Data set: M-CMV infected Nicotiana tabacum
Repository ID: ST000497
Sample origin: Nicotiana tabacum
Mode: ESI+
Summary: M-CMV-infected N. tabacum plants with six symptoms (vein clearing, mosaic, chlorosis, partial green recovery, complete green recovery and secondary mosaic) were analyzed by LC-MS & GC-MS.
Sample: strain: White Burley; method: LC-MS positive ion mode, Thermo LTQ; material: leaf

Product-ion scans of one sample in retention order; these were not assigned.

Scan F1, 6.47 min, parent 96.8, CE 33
mz,intensity
68.0,1
97.0,100

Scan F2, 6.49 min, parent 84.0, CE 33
mz,intensity
54.9,1
83.9,100

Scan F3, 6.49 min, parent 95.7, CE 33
mz,intensity
94.9,100
96.0,81

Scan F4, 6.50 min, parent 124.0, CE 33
mz,intensity
67.8,6
95.1,4
106.9,100
123.9,63

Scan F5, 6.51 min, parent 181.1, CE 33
mz,intensity
132.0,6
133.1,78
134.0,100
134.9,24
136.0,2
148.9,10
161.1,2
162.2,7
163.0,42
164.1,6

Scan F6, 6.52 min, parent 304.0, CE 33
mz,intensity
111.0,2
199.1,24
285.3,3
286.4,21
287.0,100

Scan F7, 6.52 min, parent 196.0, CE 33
mz,intensity
163.9,100
181.9,4

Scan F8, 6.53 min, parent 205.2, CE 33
mz,intensity
135.0,2
149.0,17
158.9,4
169.1,9
170.0,27
173.0,2
174.0,6
186.1,60
187.1,100
188.1,8

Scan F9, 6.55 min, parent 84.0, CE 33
mz,intensity
82.9,3
83.9,100

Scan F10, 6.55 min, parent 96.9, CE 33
mz,intensity
95.9,46
97.0,100

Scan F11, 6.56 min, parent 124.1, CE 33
mz,intensity
67.9,6
94.9,4
106.9,100
123.9,65

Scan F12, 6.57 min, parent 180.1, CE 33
mz,intensity
123.0,3
132.1,21
133.0,71
134.1,65
135.0,17
144.9,2
146.9,4
147.9,4
150.9,4
152.1,3
161.0,9
162.1,14
163.0,100

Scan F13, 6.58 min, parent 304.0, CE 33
mz,intensity
111.0,2
199.1,21
271.9,2
285.3,3
286.2,14
286.9,100

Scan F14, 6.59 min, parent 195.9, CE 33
mz,intensity
163.9,100
181.7,5

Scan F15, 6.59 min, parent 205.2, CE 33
mz,intensity
149.1,17
159.0,3
168.9,8
170.1,22
172.9,2
173.9,7
186.1,53
187.1,100
188.2,8

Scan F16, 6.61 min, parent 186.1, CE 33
mz,intensity
95.0,6
109.9,30
110.9,4
139.0,9
149.0,7
150.0,7
151.0,9
153.9,100
157.1,9
167.0,61
168.1,65
169.1,91
170.1,16
171.8,15

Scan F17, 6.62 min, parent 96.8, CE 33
mz,intensity
95.9,41
96.9,100

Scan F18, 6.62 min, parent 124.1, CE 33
mz,intensity
67.9,5
94.9,3
106.0,3
106.9,100
123.9,54

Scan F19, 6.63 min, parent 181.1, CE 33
mz,intensity
132.0,6
133.0,60
134.0,100
134.9,24
149.0,9
161.0,3
162.1,6
163.0,43
164.1,5

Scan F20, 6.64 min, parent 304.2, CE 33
mz,intensity
199.1,19
285.5,2
286.9,100

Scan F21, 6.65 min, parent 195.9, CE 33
mz,intensity
163.1,5
164.0,100
181.9,3

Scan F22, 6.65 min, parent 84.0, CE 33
mz,intensity
83.0,5
83.9,100

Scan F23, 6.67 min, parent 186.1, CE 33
mz,intensity
94.9,5
109.8,33
139.1,13
149.0,8
150.2,10
151.1,8
153.3,13
153.9,72
157.1,10
167.0,67
168.0,63
169.0,100
170.0,25
171.8,14

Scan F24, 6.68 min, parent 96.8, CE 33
mz,intensity
95.9,38
96.9,100

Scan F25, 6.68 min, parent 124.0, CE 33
mz,intensity
67.9,7
95.0,4
106.1,4
106.9,100
123.8,69

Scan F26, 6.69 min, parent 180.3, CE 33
mz,intensity
132.1,10
133.1,72
134.0,100
135.0,22
151.0,3
161.0,7
162.1,8
163.0,59
180.1,2

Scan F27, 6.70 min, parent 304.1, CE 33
mz,intensity
110.9,2
199.1,22
286.4,20
287.0,100

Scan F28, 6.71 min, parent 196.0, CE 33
mz,intensity
163.1,8
163.9,100
177.1,2
182.0,4

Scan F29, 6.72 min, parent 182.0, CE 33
mz,intensity
133.0,47
134.0,100
135.0,38
136.0,5
148.9,7
150.0,6
161.0,2
162.0,4
163.2,7
164.0,7
165.1,3

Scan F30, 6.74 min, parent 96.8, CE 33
mz,intensity
68.9,1
78.8,1
96.8,100
